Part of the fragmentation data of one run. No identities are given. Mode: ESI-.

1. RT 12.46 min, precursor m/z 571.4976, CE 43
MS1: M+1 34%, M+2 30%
534.9758 64
464.9986 60
464.9804 74
433.9854 60
426.9943 57
395.9806 55
390.9993 60
376.9857 69
366.9795 96
359.9612 59
340.9819 100
338.9781 64
254.9788 88
213.0476 68

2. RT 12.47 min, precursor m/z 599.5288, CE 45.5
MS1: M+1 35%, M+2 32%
396.9874 100
390.9683 52
380.9508 53
369.9871 44
352.9688 59
338.9629 55
304.9871 66
298.9877 61
290.9899 47
278.9863 75
219.0046 59
192.9827 44
159.0038 85
143.0306 57

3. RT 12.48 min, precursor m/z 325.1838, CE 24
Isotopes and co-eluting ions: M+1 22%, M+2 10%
325.1832 100
306.9820 16
278.9875 9
276.9901 8
267.0224 7
238.9890 8
238.0514 14
198.0345 9
184.0136 16
183.0106 70
175.1137 8
174.9990 11
156.9898 9
149.0944 13

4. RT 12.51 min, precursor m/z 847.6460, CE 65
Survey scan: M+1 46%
169.0458 3
168.0425 100

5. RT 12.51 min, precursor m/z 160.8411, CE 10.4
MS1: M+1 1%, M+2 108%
160.8423 100
121.0054 19
118.9847 8
118.0329 27
103.0000 43

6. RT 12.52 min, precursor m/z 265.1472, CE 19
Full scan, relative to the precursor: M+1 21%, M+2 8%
265.1459 100
249.0054 8
246.9981 17
244.9839 11
228.9898 9
223.0052 9
216.9884 19
208.9852 7
179.0346 7
178.9925 23
176.9957 8
147.0066 13
144.8681 8
116.9948 15

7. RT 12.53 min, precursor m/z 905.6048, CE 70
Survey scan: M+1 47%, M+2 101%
526.9785 12
490.9720 11
370.1292 12
341.9865 13
312.9992 16
299.9926 11
282.2427 11
266.9868 12
258.9973 11
256.2330 16
243.0722 16
242.9820 16
208.9805 12
168.0406 100

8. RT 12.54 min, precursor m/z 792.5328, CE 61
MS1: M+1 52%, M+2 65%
516.9960 3
438.9802 3
290.9893 3
282.2435 7
282.2145 3
281.2477 62
280.2355 31
279.2319 100
257.2384 4
256.2350 21
255.2312 98
242.9833 4
224.0683 8
168.0412 36

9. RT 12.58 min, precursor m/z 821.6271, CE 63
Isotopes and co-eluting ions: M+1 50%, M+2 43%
478.9720 2
284.2662 2
283.2601 9
282.2466 3
281.2485 18
280.2367 7
279.2310 15
224.0674 2
170.0456 4
169.0410 4
168.0420 100

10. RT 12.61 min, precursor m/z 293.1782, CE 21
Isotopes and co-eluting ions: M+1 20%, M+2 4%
293.1772 100
276.9847 19
274.9927 12
266.9867 11
256.9831 11
254.9858 15
246.9951 11
228.9843 11
226.9924 17
218.9885 11
193.1561 20
178.9911 10
136.0851 11
130.9928 10

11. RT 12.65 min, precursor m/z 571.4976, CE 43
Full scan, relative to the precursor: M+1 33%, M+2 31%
458.0421 70
424.9845 100
414.9953 66
391.0098 51
342.9819 65
314.9853 58
297.2783 47
280.9823 60
278.9808 61
228.9898 65
220.9823 51
170.9877 82
128.0257 45
108.9716 52

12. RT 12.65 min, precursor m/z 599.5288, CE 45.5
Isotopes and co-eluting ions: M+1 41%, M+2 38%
416.9806 53
384.9781 51
377.9647 52
376.9760 69
364.9756 53
352.9854 72
342.9903 59
303.9800 53
272.9950 53
247.0019 53
210.9989 61
192.9892 100
170.9844 63
125.0970 72

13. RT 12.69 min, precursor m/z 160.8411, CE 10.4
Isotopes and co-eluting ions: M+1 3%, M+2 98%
160.8418 100
123.0015 2
118.0323 9
114.9970 11

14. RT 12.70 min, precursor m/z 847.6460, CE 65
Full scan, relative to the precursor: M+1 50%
169.0448 3
168.0421 100

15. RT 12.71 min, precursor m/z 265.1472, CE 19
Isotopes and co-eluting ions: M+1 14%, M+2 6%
265.1470 100
246.9832 7
240.9759 8
226.9938 7
216.9912 23
208.9850 11
182.9847 8
178.9921 11
178.9706 7
147.0051 11
130.9942 10
119.0136 8
117.0337 7
116.9917 10

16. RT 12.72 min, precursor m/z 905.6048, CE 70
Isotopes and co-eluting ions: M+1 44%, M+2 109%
555.9804 14
491.0018 14
462.9284 15
430.9886 13
367.3584 12
342.9861 13
335.9796 15
315.9896 14
305.0011 18
272.9893 16
228.9927 16
192.9943 13
168.0412 100
154.8946 13

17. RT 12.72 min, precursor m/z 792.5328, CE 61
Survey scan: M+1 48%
378.9756 3
340.9886 3
325.0529 3
282.9810 3
282.2513 9
281.2478 60
280.2361 27
280.2014 5
279.2321 100
256.2356 11
255.2321 64
224.0673 5
186.9895 2
168.0413 32

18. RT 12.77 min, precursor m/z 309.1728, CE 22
309.1738 49
290.9851 29
268.9843 16
250.9922 16
248.9996 10
244.9860 14
242.9889 13
240.9860 12
216.9867 11
204.9883 16
184.0171 26
183.0100 100
154.9897 10
149.0955 37

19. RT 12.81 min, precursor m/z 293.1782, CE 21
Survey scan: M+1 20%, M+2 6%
293.1782 100
272.9931 22
266.9839 19
256.9801 12
254.9942 14
228.9896 22
216.9886 21
193.1564 11
193.1234 11
185.9892 10
183.0120 10
178.9891 13
136.0887 28
116.9940 14

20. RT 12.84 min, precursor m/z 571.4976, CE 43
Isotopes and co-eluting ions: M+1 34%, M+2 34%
455.9877 81
418.9762 93
416.9810 69
385.9797 75
370.9980 74
354.0023 80
351.9939 75
330.9792 72
271.9849 70
264.9705 68
230.9914 78
149.0052 70
142.9893 71
108.9900 100

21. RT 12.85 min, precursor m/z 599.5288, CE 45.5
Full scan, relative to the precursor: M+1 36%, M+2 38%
462.9794 45
426.9752 49
396.9902 86
376.9792 97
333.9518 44
330.9830 100
326.9868 50
316.9814 68
303.0274 44
266.9847 51
191.0407 60
154.9919 55
148.9882 49
101.9888 46

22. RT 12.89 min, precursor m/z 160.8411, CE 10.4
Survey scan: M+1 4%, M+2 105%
160.8419 100
127.8636 6
119.0142 15

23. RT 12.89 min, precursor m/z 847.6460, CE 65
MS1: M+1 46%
169.0464 4
168.0425 100

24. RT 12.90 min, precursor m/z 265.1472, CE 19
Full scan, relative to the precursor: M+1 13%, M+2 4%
265.1469 100
248.9326 11
244.9829 13
238.9904 14
228.9882 14
226.9939 11
216.9890 41
205.0076 15
178.9905 38
168.9902 15
147.0096 23
146.9888 17
121.0283 21
116.9964 13

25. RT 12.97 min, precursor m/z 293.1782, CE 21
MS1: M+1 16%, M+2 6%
293.1795 100
279.9749 13
274.9974 18
257.0027 13
256.9868 13
254.9945 23
252.9909 15
242.9843 13
228.9892 38
216.9733 16
206.9887 18
193.1593 23
178.9915 18
136.0852 13

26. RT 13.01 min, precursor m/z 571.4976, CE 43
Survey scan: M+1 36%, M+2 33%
474.9818 82
445.0049 59
405.9779 68
339.0044 75
325.0594 79
316.9557 73
311.0175 62
303.0096 97
285.0150 100
280.9823 73
262.9921 82
257.9736 72
228.9932 58
186.9966 63

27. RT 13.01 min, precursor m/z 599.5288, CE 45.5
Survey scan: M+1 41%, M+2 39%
476.9646 57
426.9819 57
418.9771 56
370.9926 73
364.9787 100
344.9749 54
326.9832 85
299.0101 59
270.9756 68
221.9885 58
206.8217 53
152.9961 74
149.0013 56
125.0939 77

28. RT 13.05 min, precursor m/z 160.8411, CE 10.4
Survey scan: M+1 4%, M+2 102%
160.8416 100
127.8839 3
127.8711 10
119.0119 12
118.0059 10

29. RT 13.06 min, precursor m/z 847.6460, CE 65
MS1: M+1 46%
169.0456 6
168.0427 100

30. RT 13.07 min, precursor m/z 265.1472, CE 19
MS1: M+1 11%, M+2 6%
265.1483 100
248.9923 8
244.9838 10
228.9851 9
216.9889 30
214.9936 9
206.9879 13
190.9927 19
179.0361 8
176.9926 8
154.9937 9
148.8618 9
119.0106 9
116.9947 20

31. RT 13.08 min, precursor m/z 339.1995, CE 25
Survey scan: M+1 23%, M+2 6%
339.1994 100
320.9969 10
302.9839 9
300.9867 10
292.9835 8
290.9837 16
278.9848 9
254.9848 11
252.9890 13
236.9971 12
216.9854 17
204.9886 9
184.0181 16
183.0110 41

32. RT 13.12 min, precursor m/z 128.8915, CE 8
128.8916 100
125.1852 3
124.2481 5

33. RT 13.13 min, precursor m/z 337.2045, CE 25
337.2000 21
318.9829 27
316.9990 21
316.9830 23
290.9837 28
278.9860 44
268.9833 22
266.9833 18
254.9877 29
252.9844 18
216.9871 19
204.9894 21
183.0098 100
116.9951 18

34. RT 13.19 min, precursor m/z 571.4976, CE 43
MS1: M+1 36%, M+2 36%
423.9747 73
394.9972 98
384.9507 72
363.9982 98
358.9799 100
330.9876 78
314.9850 70
309.9882 73
256.9846 99
252.9529 97
241.9882 86
198.9689 72
146.8663 66
130.9937 72

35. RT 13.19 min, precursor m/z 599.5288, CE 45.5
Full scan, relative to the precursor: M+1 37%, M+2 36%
402.9814 50
395.9835 53
390.9866 52
376.9810 100
367.0005 71
353.0009 52
343.9779 61
322.9908 57
314.9874 56
277.9825 54
243.9857 61
174.9856 50
146.8665 63
130.9898 59

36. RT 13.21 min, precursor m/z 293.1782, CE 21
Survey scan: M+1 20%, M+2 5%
293.1790 100
276.9851 9
274.9956 15
272.9946 21
254.9890 27
242.9867 13
228.9884 20
226.9928 17
216.9930 9
206.9868 9
169.0022 9
146.9849 10
136.0886 14
107.0322 8

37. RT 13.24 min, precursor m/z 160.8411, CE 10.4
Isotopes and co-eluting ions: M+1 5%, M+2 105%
160.8403 100
145.8637 12
142.9912 15
127.8721 6
117.0189 3

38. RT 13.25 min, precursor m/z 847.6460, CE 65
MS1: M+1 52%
169.0440 6
168.0425 100

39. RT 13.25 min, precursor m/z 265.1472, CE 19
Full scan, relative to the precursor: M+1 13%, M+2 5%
265.1459 100
248.9966 7
245.0002 7
244.9816 7
230.8794 6
228.9896 10
218.9887 7
216.9893 37
198.9986 8
148.8561 12
121.0286 10
117.9985 9
116.9950 15
112.9804 8

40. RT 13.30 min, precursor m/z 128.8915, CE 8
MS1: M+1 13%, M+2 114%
128.8907 100
111.0056 13

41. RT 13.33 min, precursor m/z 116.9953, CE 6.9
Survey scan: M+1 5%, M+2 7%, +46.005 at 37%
116.9958 100
100.9242 14

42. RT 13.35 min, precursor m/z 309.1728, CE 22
309.1720 33
290.9867 21
268.9804 9
250.9946 9
242.9868 7
240.9855 15
230.9903 8
216.9877 9
204.9889 28
202.9938 13
184.0167 30
183.0108 100
163.0000 8
149.0957 21

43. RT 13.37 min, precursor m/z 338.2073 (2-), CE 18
341.1980 39
340.9859 100
340.2036 69
338.2083 20
320.9960 25
319.0038 21
318.9789 46
298.9899 47
278.9857 39
254.9857 45
236.9905 19
216.9897 34
183.0110 89
116.9950 20

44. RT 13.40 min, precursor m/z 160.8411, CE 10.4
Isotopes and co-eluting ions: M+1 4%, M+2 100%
160.8403 100
140.9938 13
118.9914 17

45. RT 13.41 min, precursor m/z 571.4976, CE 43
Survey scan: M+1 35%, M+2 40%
452.9668 92
428.9641 81
380.9783 81
362.9814 78
359.9828 73
322.9826 72
305.0120 71
304.9781 76
291.0020 100
282.9982 76
238.0560 82
146.8675 96
144.8682 82
138.9989 84

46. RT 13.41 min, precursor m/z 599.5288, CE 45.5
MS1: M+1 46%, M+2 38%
493.2435 37
426.9824 39
424.9852 44
399.0151 36
376.9838 100
374.9825 42
360.9888 61
356.9866 37
338.9877 39
324.9881 48
306.9771 38
258.7512 37
253.9783 40
111.0827 49

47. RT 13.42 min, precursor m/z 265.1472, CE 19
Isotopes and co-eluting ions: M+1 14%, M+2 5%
265.1469 100
248.9976 12
247.0012 9
244.9814 12
228.9903 27
218.9889 9
216.9902 14
209.0015 15
207.1329 10
178.9936 14
147.0085 15
121.0285 12
119.0123 9
118.9889 11

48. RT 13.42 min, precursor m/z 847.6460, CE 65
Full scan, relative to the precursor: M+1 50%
184.9841 2
169.0460 5
168.0425 100

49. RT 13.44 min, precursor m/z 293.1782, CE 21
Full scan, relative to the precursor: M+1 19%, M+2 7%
293.1797 100
272.9994 15
266.9876 17
254.9865 23
253.9907 13
228.9887 21
216.9884 18
204.9876 12
183.0008 14
180.9843 19
179.9789 12
178.9921 15
147.0059 13
140.9933 14

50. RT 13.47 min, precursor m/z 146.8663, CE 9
147.2717 6
147.0056 24
146.9712 10
146.8639 100

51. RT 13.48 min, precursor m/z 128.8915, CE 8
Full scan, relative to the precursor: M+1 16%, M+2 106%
128.8912 100

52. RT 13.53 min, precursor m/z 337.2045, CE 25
318.9827 21
316.9797 13
298.9919 17
290.9814 22
278.9856 20
266.9847 11
254.9879 16
252.9877 17
236.9922 14
232.9794 13
228.9902 15
216.9899 20
184.0176 19
183.0113 100

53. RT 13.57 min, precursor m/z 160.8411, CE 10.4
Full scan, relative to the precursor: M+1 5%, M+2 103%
160.8424 100
143.0133 54
142.9894 46
119.0142 12
118.0240 3

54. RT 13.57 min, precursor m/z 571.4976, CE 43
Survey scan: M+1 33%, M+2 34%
532.9641 57
434.9792 76
387.9655 100
378.9799 51
376.9854 47
366.0137 55
350.9883 68
340.9913 52
332.9896 49
246.9635 56
198.9949 51
191.9989 52
150.8607 52
146.8608 54

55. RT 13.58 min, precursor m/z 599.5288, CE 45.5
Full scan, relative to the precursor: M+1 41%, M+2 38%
462.9734 58
456.9638 45
444.9914 52
426.9747 52
426.9554 59
392.9531 44
390.9749 52
384.0011 46
376.9864 50
359.0131 52
266.9882 45
216.9905 52
187.0946 55
125.0946 100

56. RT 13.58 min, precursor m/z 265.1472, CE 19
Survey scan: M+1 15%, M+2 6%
265.1467 100
244.9855 11
228.9907 8
224.9961 13
218.9887 8
216.9878 12
182.9884 8
178.9893 7
171.0059 9
160.9983 12
148.8651 14
147.0083 8
121.0268 12
116.9962 13

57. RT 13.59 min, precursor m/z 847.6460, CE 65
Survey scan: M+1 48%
797.6579 3
449.3023 3
283.2657 3
184.9793 2
169.0444 4
168.0422 100
112.9854 2

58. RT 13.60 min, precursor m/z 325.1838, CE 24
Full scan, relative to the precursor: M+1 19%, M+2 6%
325.1842 100
306.9826 9
304.9837 8
242.9865 8
239.0551 5
238.0506 7
222.9795 6
198.0340 8
197.0265 7
184.0169 14
183.0118 53
182.9742 5
149.0958 9
116.9948 6

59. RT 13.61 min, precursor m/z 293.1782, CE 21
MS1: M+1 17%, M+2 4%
293.1779 100
276.9875 24
274.9919 16
254.9860 36
252.9907 13
244.9829 12
229.0084 16
228.9887 26
212.9960 14
193.1585 13
183.0081 18
180.9840 14
178.9899 20
128.9846 11

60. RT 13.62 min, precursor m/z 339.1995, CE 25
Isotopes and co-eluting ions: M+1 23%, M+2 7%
339.1991 100
318.9757 6
290.9890 7
282.9979 7
280.9841 7
278.9873 10
255.0013 7
254.9835 13
234.9974 6
216.9901 26
184.0120 8
183.0097 41
119.0500 10
116.9951 10

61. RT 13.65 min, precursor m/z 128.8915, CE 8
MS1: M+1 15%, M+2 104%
128.8913 100
111.0019 29

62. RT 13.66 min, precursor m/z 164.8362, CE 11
164.8342 100
131.8559 12
122.8856 8
116.9948 54
108.9899 11

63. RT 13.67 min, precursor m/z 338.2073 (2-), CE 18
341.1927 51
340.9869 79
340.2011 100
320.9956 24
318.9856 50
300.9907 24
298.9934 43
278.9858 45
254.9862 52
236.9942 24
230.9857 20
216.9872 33
204.9883 22
183.0114 72

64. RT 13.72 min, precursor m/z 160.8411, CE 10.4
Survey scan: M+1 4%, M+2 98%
160.8409 100
144.0303 4
142.9924 18
116.9299 5

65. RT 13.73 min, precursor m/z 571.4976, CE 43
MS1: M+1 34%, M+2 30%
426.9749 100
396.9446 51
389.0056 49
362.9791 49
318.9935 62
314.9899 51
304.9829 49
302.9849 52
301.9992 58
288.9831 56
283.0019 49
246.9973 61
245.1828 51
150.8854 53

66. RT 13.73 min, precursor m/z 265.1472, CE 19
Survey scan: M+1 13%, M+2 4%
265.1480 100
244.9860 20
228.9882 12
216.9896 62
204.9931 14
202.9887 14
198.9829 12
178.9959 27
148.9720 13
148.8654 15
121.0279 15
121.0140 11
119.0120 13
114.9959 15

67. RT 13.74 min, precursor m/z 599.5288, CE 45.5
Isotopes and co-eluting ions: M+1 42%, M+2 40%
414.9811 71
396.9810 100
390.9841 71
388.9863 63
376.9825 98
368.0044 64
356.9760 53
342.9926 53
335.1315 62
326.9851 56
308.9727 52
224.9953 57
187.0961 69
146.8663 54

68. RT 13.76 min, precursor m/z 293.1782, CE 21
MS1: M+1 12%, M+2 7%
293.1774 100
272.9883 12
266.9758 9
256.9846 32
255.0017 14
254.9854 17
248.9957 13
244.9860 24
234.9875 9
228.9930 14
209.0005 15
193.1575 12
184.9863 12
178.9938 13

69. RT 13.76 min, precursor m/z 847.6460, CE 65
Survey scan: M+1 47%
305.2502 3
302.9940 2
184.9835 4
169.0447 3
168.0420 100
146.8635 2

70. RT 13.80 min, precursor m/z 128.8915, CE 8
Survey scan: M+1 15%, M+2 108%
129.2856 3
129.0150 22
128.8905 100

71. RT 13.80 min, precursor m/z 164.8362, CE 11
164.8365 82
121.0284 5
116.9952 100
115.9961 9
114.9999 31
107.0364 26
107.0137 12

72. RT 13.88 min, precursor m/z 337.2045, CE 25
337.2046 22
318.9827 13
316.9822 26
298.9928 18
290.9872 21
278.9879 28
266.9855 13
254.9819 15
240.9900 10
216.9889 15
204.9910 12
184.0163 11
183.0125 100
116.9949 17

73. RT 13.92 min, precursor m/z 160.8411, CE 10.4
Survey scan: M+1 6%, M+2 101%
160.8394 100
121.9926 7
120.0535 13
118.0488 2
118.0286 10

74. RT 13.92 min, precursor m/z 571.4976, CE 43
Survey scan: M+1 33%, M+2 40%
428.9780 67
426.9826 49
383.9834 52
364.9821 50
347.0473 51
314.9874 100
304.9835 53
290.9871 64
287.9925 55
235.9961 48
176.9995 46
152.8809 54
140.9977 55
112.9816 45

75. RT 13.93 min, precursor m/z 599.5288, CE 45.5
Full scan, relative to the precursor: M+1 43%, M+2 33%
480.9909 54
444.9630 53
430.9774 84
416.9917 71
396.9958 100
368.9832 59
346.9747 62
340.9873 66
310.9830 59
305.0132 60
254.9869 54
187.0975 76
187.0238 53
125.0959 74

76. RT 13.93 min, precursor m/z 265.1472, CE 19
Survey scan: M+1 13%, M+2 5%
265.1477 100
246.9963 10
245.0033 10
244.9812 12
228.9883 14
216.9870 17
179.0299 13
178.9906 15
147.0052 15
146.8667 12
140.9930 11
128.9971 16
121.0280 32
111.0039 10

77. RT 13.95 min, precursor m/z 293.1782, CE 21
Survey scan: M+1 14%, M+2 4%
293.1779 100
276.9890 16
273.9926 15
272.9808 21
266.9795 22
254.9896 20
252.9919 17
242.9811 18
230.9863 28
228.9848 25
216.9898 19
206.9842 16
196.9855 18
137.0957 18

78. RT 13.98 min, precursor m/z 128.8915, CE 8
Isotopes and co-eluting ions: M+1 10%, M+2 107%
128.8895 100
111.9283 26

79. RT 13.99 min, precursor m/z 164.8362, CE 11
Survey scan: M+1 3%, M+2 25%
164.8349 51
137.0193 17
125.0106 19
124.1382 6
124.0115 20
122.9330 23
120.8930 18
116.9940 100

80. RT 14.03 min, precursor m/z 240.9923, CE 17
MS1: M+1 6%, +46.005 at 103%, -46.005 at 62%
240.9885 100
222.9974 25
222.9796 39
202.9903 58
194.9834 32
192.9855 25
178.9926 26
173.0019 34
156.9566 27
154.9926 48
144.9904 25
130.8894 93
128.9897 25
116.9967 25

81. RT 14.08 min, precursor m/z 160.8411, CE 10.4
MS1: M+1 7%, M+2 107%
160.8415 100
142.9973 9
140.9932 11
114.9993 3

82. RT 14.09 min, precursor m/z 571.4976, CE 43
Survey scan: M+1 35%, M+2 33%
472.9555 89
434.9858 74
426.9721 68
404.9911 73
380.9713 83
368.9648 56
328.9721 100
318.9910 72
277.0021 64
266.9839 74
254.9875 62
234.9970 59
130.8787 57
128.8934 85

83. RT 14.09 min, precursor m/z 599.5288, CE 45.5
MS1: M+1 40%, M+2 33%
446.9834 67
402.9735 82
364.9580 70
336.9943 100
333.9801 75
292.9837 68
290.9883 70
252.9932 81
232.9834 85
228.9876 74
180.9626 69
146.8645 73
144.8676 74
111.0830 67

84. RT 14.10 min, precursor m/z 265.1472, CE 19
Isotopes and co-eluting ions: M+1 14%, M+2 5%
265.1461 100
247.0074 19
246.9932 20
216.9890 68
216.9571 18
214.9928 14
206.9882 12
184.9960 13
179.0335 19
178.9901 22
148.8350 20
147.0054 28
121.0293 15
116.9961 19

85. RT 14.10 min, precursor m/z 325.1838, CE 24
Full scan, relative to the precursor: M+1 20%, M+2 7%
325.1850 100
306.9805 9
265.9801 5
242.9863 11
240.9873 10
239.0540 6
238.0504 21
237.9960 5
216.9838 6
185.0007 5
184.0156 13
183.0105 52
149.0948 11
119.0489 7

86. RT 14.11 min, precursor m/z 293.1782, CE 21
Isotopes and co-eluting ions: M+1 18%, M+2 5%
293.1793 100
266.9874 10
256.9878 11
246.9939 11
244.9769 11
228.9860 14
216.9887 12
214.9957 18
192.9919 11
183.0122 20
178.9885 21
166.9912 11
140.9950 11
130.9941 14

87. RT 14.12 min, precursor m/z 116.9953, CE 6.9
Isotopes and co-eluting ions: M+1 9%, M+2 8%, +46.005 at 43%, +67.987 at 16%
116.9945 100
101.3072 2

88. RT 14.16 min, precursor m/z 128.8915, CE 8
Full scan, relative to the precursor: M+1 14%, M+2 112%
128.8915 100

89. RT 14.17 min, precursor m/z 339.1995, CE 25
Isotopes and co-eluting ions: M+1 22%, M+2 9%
339.1998 100
302.9849 14
300.9905 13
290.9825 14
280.9828 13
256.9853 10
254.9778 9
252.9871 14
216.9888 15
184.0160 17
183.0120 69
146.9853 9
128.9967 9
116.9967 10

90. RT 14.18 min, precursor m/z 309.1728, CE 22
309.1717 36
292.9821 7
290.9883 20
272.9941 11
244.9792 8
240.9875 9
216.9884 10
204.9896 19
184.0188 18
183.0118 100
182.9837 7
149.0958 13
130.9903 7
116.9957 8

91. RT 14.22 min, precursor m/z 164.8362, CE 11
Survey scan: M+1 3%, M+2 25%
164.8378 100
123.0789 38
122.9333 29
120.9327 47
117.9986 72
116.9952 79
114.9956 10
107.0500 40

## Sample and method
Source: Homo sapiens
Acquired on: Agilent 6550 QTOF
Preparation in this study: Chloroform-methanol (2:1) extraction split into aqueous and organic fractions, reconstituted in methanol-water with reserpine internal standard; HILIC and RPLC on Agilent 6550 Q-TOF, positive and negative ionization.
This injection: material: follicular fluid; method: RPLC negative mode; clinical group: unexplained infertility; sample source: Follicular fluid; fertility status: UI
Dataset: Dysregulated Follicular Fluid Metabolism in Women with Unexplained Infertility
